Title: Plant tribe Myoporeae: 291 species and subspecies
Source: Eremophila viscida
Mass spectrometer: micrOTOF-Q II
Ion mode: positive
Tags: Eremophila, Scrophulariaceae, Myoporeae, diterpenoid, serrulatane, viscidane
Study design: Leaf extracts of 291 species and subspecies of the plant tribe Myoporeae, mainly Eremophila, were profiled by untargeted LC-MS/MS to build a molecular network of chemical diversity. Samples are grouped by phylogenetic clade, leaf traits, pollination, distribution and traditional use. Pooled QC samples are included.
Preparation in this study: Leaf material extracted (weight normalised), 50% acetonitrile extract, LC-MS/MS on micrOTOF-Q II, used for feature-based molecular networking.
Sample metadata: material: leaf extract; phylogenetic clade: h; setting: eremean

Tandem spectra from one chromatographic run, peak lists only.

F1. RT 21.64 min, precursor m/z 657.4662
         m/z norm. int. %
    603.4357          100
    303.2314           68
    301.2164           43
    605.4515           43
    604.4366           42
    285.2198           38
    257.2309           29
    273.2216           25
    255.2102           24
    275.2378           22
    587.4438           16
    109.0999           14
    286.2244           11
    283.1987           10
    145.1030           10
    606.4626            9
    319.2227            8
    588.4409            7

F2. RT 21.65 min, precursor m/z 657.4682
         m/z norm. int. %
    603.4362          100
    303.2294           68
    285.2211           53
    301.2141           42
    273.2192           38
    605.4559           36
    604.4482           35
    255.2144           33
    275.2362           28
    257.2266           28
    587.4433           18
    606.4520           17
    319.2247           14
    559.4704           11
    161.1312           10
    283.2043            9
    621.4478            9
    623.4659            9

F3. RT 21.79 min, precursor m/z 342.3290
         m/z norm. int. %
     62.0597          100
     95.0839           34
     85.1005           30
     71.0849           26
     97.1012           25
     83.0837           16
     81.0687           16
    326.3071           15
    325.3075           10
     99.1116            9
     69.0682            8
    324.3228            7
     76.0334            7
    263.2716            6
    127.1428            6
    111.1246            6
    137.1215            6
     53.9018            6

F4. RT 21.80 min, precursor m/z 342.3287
         m/z norm. int. %
     62.0600          100
    325.3173           33
     71.0839           30
     95.0865           22
     85.0997           20
    324.3230           20
     81.0697           18
    109.0983           10
    326.3214            9
     67.0553            8
     83.0942            8
     97.1006            8
     63.0591            7
     99.1230            7
     64.0640            6
     69.0693            6
    325.3892            6
     63.0864            6

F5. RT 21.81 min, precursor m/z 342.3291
         m/z norm. int. %
     62.0597          100
    324.3274           25
    325.3159           23
     95.0857           13
     71.0865           12
    326.3191           11
     85.1023            9
     83.0878            9
     81.0684            8
     97.0980            7
     67.0508            7
    141.1862            7
    109.0996            6
    263.1916            6
    123.1140            6
    164.1069            5
     70.0697            5
    266.2115            5

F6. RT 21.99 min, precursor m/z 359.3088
         m/z norm. int. %
     71.0847          100
     95.0845           96
     85.1005           73
     81.0692           47
    109.0999           44
     97.0995           34
     83.0853           28
    267.2704           24
     99.1161           21
     69.0711           20
    341.3017           20
     67.0523           18
    123.1171           15
    137.1307           14
    285.2768           12
    113.1334           10
    341.3689           10
    111.1223            9

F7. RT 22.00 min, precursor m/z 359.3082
         m/z norm. int. %
     71.0850          100
     95.0850           98
     85.1009           74
    109.1012           39
     81.0695           34
    123.1162           27
     83.0842           24
     99.1151           24
     67.0551           24
     97.1010           23
     69.0696           21
    267.2719           18
    341.3024           14
    111.1153           13
    137.1328           13
    113.1289           12
    285.2833            9
    342.3069            9

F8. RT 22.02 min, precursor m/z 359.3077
         m/z norm. int. %
     71.0846          100
     85.1005           99
     95.0848           87
     81.0690           51
    109.1015           39
     97.0995           35
     83.0843           26
    267.2698           26
    341.3025           17
    111.1188           17
    123.1168           17
     69.0689           16
     67.0537           14
    137.1331           14
    113.1314           13
     99.1154           13
    249.2569            9
     86.1041            9

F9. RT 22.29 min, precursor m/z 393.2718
         m/z norm. int. %
    376.2592          100
    377.2649           27
    293.1840            6
    292.1884            4

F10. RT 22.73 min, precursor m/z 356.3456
         m/z norm. int. %
     62.0592          100
    339.3319           27
     71.0859           24
     85.1008           21
     95.0852           17
    338.3358           15
    340.3253            9
     81.0695            9
     97.0973            7
    109.1000            7
     69.0662            5
     63.0650            5
    356.3506            4
     67.0546            4
     99.1155            4
    142.1845            4
    123.1134            3
    139.1432            3

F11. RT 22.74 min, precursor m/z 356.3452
         m/z norm. int. %
     62.0593          100
    339.3234           27
     71.0860           21
     85.1014           19
    338.3436           16
     95.0832           16
     81.0691           13
     83.0866            8
    109.1040            6
     97.1011            6
    340.3222            6
    356.3498            6
    111.1151            5
     67.0511            5
    340.3591            5
     99.1182            4
    113.1331            4
    138.1325            3

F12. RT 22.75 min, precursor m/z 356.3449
         m/z norm. int. %
     62.0599          100
    339.3241           27
     71.0855           20
     95.0861           16
    338.3435           16
     85.1025           13
    109.1027           11
     81.0707           10
     83.0837            9
    340.3264            9
     69.0689            7
     97.1008            6
    356.3458            4
     67.0528            3
    111.1143            3
     63.0631            3
    123.1222            3
     99.1165            3

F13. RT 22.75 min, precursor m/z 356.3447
         m/z norm. int. %
     62.0594          100
     71.0849           35
     85.1001           31
    339.3247           30
    338.3385           26
     95.0850           23
     81.0695           13
    109.1002           11
     97.1004            8
     67.0564            7
     83.0854            7
    340.3326            7
    356.3481            7
    123.1166            5
     63.0638            5
     99.1169            5
     69.0705            4
    111.1142            3

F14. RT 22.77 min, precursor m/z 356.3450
         m/z norm. int. %
     62.0597          100
     71.0852           26
    339.3264           24
     85.1005           22
    338.3394           19
     95.0847           18
    109.1006            9
     81.0698            7
     83.0844            7
    340.3307            7
     67.0548            6
     69.0693            6
     99.1162            5
     97.1041            4
     63.0631            3
    123.1180            3
    110.1018            2
    111.1185            2

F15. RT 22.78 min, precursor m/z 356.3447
         m/z norm. int. %
     62.0598          100
     71.0848           29
    339.3279           22
    338.3394           22
     85.1008           20
     95.0850           19
     81.0703            9
    109.1003            9
     83.0852            6
     97.1007            6
     99.1162            5
    340.3347            5
     63.0616            4
     69.0685            4
    111.1173            4
    123.1152            3
     67.0524            3
    113.1334            3

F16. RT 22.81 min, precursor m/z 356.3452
         m/z norm. int. %
     62.0599          100
     71.0848           26
    339.3263           24
     85.1003           20
    338.3399           19
     95.0853           15
     81.0690           11
    109.1011            7
     83.0847            6
     97.1005            6
    340.3292            6
    356.3487            4
    111.1137            4
     63.0629            3
     69.0686            3
    123.1157            3
     67.0529            3
     72.0873            2

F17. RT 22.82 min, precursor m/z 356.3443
         m/z norm. int. %
     62.0598          100
     71.0851           29
    339.3268           28
     85.1007           25
     95.0857           20
    338.3414           20
    109.1006           11
     81.0696           10
     83.0853            7
     97.1007            7
    340.3280            6
    356.3482            6
     67.0527            5
     99.1157            5
    111.1170            4
     69.0694            4
    123.1162            4
     63.0621            3

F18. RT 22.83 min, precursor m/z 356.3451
         m/z norm. int. %
     62.0595          100
     71.0851           26
    339.3278           25
     85.1004           24
    338.3392           19
     95.0857           18
    109.1001           10
     81.0678            9
     83.0844            8
    340.3331            6
     97.1004            6
     67.0528            5
     99.1160            4
    111.1154            4
     63.0650            4
    123.1147            3
     69.0707            3
     96.0895            2

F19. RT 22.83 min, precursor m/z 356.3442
         m/z norm. int. %
     62.0596          100
     71.0847           27
    339.3273           22
     85.1006           20
    338.3410           17
     95.0852           15
     81.0695           11
    109.1006           10
     83.0847            7
     97.1018            7
    340.3322            6
     99.1159            6
     67.0538            5
     69.0695            4
     63.0619            4
    123.1180            3
    111.1156            3
    137.1326            2

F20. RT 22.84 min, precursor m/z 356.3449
         m/z norm. int. %
     62.0598          100
    339.3267           29
     85.1003           26
     71.0848           26
     95.0858           21
    338.3412           17
     81.0687           11
     97.0998           10
    109.1017            9
    340.3281            6
     83.0848            5
    356.3487            5
     69.0689            4
     63.0630            4
     67.0542            3
     99.1158            3
    111.1162            3
    123.1171            3

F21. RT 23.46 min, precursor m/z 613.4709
         m/z norm. int. %
    335.2557          100
    337.2771           48
    261.2231           47
    336.2657           41
    595.4723           40
    333.2365           31
    279.2027           25
    123.1124           24
    133.0959           24
    109.0974           21
    596.5016           21
     81.0684           19
    124.1183           18
    260.2291           18
    261.2858           18
    111.0860           16
    259.2191           16
    163.1362           15

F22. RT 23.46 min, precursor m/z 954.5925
         m/z norm. int. %
    613.4833          100
    335.2596           66
    614.4823           36
    163.0654           19
    337.2687           18
    615.4791           15
    259.2050           14
    595.4608           13
    596.4563            9
    261.2193            8
    336.2621            8
    614.5812            8
    338.2753            7
    333.2514            7
    954.6005            6
    137.1334            5
    497.3060            5
    334.2557            4

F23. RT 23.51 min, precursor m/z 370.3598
         m/z norm. int. %
     62.0594          100
    352.3558           26
    353.3438           19
     85.1013           17
     81.0701           16
     71.0832           13
     95.0839           12
    109.1033            9
    353.3934            6
     97.0995            6
    354.3570            6
     84.0905            5
    111.1306            4
     99.1204            4
     67.0550            4
    137.1346            4
    123.1120            4
    125.1387            4

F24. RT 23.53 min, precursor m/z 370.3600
         m/z norm. int. %
     62.0600          100
     71.0872           26
    353.3372           23
     85.1017           21
    352.3523           19
     95.0852           17
     97.0972           13
    353.3970           11
     83.0874            8
     81.0705            8
    354.3476            7
    109.1021            7
     57.0703            5
     69.0641            5
     96.1171            4
     67.0547            4
    137.1295            4
    111.1172            4

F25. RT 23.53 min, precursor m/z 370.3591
         m/z norm. int. %
     62.0596          100
    353.3481           25
     71.0842           20
    352.3518           17
    109.0989           13
    370.3610           13
     95.0862           12
     83.0827           12
     85.1011           11
     97.0990            9
     99.1136            6
     63.0608            6
    123.1132            6
    354.3422            6
     67.0515            6
    111.1143            5
     81.0685            4
     96.0871            4

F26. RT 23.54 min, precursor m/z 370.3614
         m/z norm. int. %
     62.0590          100
     95.0860           21
     71.0839           20
     85.0999           20
    353.3411           18
     83.0840           15
    352.3563           14
    109.1009           13
     63.0630           10
    123.1134            9
     97.0993            8
     69.0682            8
     67.0559            8
    137.1298            6
     81.0692            6
     57.0679            5
    112.1174            4
    291.3015            4

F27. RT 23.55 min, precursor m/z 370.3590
         m/z norm. int. %
     62.0591          100
    353.3388           24
     81.0688           23
     95.0858           15
    352.3579           12
    123.1174           11
     71.0859           11
    109.0999            9
     97.1005            8
    137.1286            8
    354.3423            7
     67.0546            7
     63.0611            6
     85.1032            5
    111.1170            5
     81.1049            5
     83.0830            5
     64.0697            5

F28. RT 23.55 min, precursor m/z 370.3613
         m/z norm. int. %
     62.0587          100
     71.0841           25
     81.0690           23
     95.0859           17
     85.1005           17
    352.3560           17
    353.3386           14
    109.1012           11
     83.0871            9
    354.3564            6
     97.1072            6
     81.0943            5
    137.1514            5
     67.0524            5
    127.1475            5
     99.1173            5
     65.0374            4
    123.1148            4

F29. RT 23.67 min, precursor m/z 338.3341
         m/z norm. int. %
     83.0857          100
     97.1010           73
     71.0849           59
     69.0694           50
     95.0841           47
    114.0906           45
    100.0764           33
     81.0678           33
     85.0998           32
    111.0792           32
    135.1134           29
    128.1066           28
    111.1157           28
     97.0643           22
    123.1151           22
    107.0856           21
    121.1012           21
    109.1043           18

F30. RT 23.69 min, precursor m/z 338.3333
         m/z norm. int. %
     83.0848          100
     69.0686           83
     97.1008           74
    111.1143           48
    100.0755           45
     95.0862           37
    114.0917           36
    135.1176           36
     81.0690           36
     71.0837           35
     85.1002           31
     86.0591           31
    121.1018           30
    109.0993           30
    111.0808           28
     97.0660           24
    128.1053           22
    149.1327           20

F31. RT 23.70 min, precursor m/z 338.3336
         m/z norm. int. %
     83.0851          100
     97.1011           87
     69.0692           77
     71.0845           64
    111.1158           60
     81.0686           53
     95.0856           49
    114.0900           37
    121.0994           37
    109.0989           36
    100.0761           36
    135.1166           32
     85.1015           32
    128.1053           30
    107.0850           24
    111.0802           24
    142.1221           22
    125.0970           22

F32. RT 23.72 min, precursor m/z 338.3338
         m/z norm. int. %
     83.0849          100
     69.0684           91
     97.1000           90
     95.0859           47
    111.1159           42
     81.0700           41
    114.0921           39
    100.0755           37
    121.1019           37
    111.0792           35
     71.0843           34
    109.1011           32
     93.0684           31
     85.1003           29
     86.0593           28
    107.0845           25
    135.1164           24
    128.1089           23

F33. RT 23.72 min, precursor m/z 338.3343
         m/z norm. int. %
     97.1009          100
     69.0695           90
     83.0848           82
     95.0836           66
    111.1155           49
    114.0904           41
     71.0854           40
     81.0692           38
     85.0996           35
    121.1009           33
     97.0623           31
    100.0745           31
    109.1009           30
    128.1042           29
    111.0801           27
     93.0700           27
    135.1153           24
    149.1311           24

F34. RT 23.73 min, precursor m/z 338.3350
         m/z norm. int. %
     83.0859          100
     97.1013           92
     69.0688           85
     71.0852           60
    100.0754           60
    114.0901           53
    111.0787           49
    121.1003           48
    111.1152           44
     81.0688           41
    135.1158           41
     95.0841           40
    109.1018           34
     85.1003           33
    139.1095           25
    128.1029           24
    107.0873           21
     97.0641           21

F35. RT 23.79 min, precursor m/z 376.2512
         m/z norm. int. %
    302.1814          100
    293.1856           97
    209.1264           61
    292.1967           53
    295.1798           47

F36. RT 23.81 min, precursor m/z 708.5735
         m/z norm. int. %
    372.3448          100
    373.3512           30
    354.3189           13
    273.2162           10
    301.2166            5

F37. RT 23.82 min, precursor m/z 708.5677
         m/z norm. int. %
    372.3449          100
    373.3506           20
    354.3316           11
    301.2369            6
    273.2171            5
    117.0697            5
    320.2347            5
    324.1705            4
    374.3694            4
    302.2184            3

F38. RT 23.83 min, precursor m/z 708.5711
         m/z norm. int. %
    372.3450          100
    373.3513           28
    354.3288           12
    301.2245            7
    374.3581            6
    355.3357            4
    319.2215            4
    187.1894            3
    693.5770            3
    465.3652            3

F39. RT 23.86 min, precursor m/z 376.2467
         m/z norm. int. %
    302.1839          100
    293.1922           71
    292.2029           66
    359.2430           41
    209.1293           40
    303.1929           36
    218.1511           34

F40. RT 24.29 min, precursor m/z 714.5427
         m/z norm. int. %
    534.4858          100
    516.4737           62
    696.5406           61
    535.4908           32
    262.2547           26
    697.5330           21
    696.6536           19
    517.4809           17
    263.2507           14
    697.6100           13
    535.5576           13
    145.0491            8
    518.4899            8
    698.5363            7
    133.1026            6
    335.1977            6
    280.3185            6
    518.5494            6

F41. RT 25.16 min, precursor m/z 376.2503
         m/z norm. int. %
    293.1868          100
    302.1811           88
    292.1980           74
    209.1323           58
    294.2410           52
    275.2097           39

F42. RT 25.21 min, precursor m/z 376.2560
         m/z norm. int. %
    376.2553          100
    293.1996           22
    302.1857           18
    292.2026           15
    358.2388            7
    275.2441            5

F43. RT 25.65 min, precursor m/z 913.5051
         m/z norm. int. %
    913.5166          100
    591.4938            5

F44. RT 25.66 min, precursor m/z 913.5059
         m/z norm. int. %
    913.5085          100
    895.4885            7
    487.3656            6

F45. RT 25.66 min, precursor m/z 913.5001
         m/z norm. int. %
    913.5102          100
    895.5036            7

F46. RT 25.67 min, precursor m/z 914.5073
         m/z norm. int. %
    895.4805          100

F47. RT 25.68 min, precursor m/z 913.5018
         m/z norm. int. %
    913.5089          100
    895.5598            7

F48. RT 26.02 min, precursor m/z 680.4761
         m/z norm. int. %
    663.4508          100
    664.4556           36
    607.3988           23
    608.3951           15
    665.4790           12
    551.3333            6
    666.4728            6
    607.5504            5
    495.2520            4
    552.3242            4
    452.0207            4

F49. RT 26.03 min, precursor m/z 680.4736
         m/z norm. int. %
    663.4516          100
    607.3888           42
    664.4531           36
    608.4009           14
    551.3187           13
    665.4576            9
    609.4229            7
    607.5116            6
    664.7693            4
    656.8516            4
    552.3360            3
    567.3136            3

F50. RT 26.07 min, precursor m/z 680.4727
         m/z norm. int. %
    663.4553          100
    664.4517           51
    607.3913           29
    608.3884           18
    665.4563           10
    552.3339            8
    551.3251            7
    664.5845            7
    495.2630            6
    663.7093            6
    663.7706            6
    356.3678            3
    582.9631            3
    666.4529            3
    609.4207            3

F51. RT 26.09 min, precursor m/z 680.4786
         m/z norm. int. %
    663.4592          100
    664.4554           65
    607.3837           50
    608.3950           24
    665.4708           14
    551.3350           10
    495.2797            8
    247.0723            5
    263.1928            4
    609.4814            4
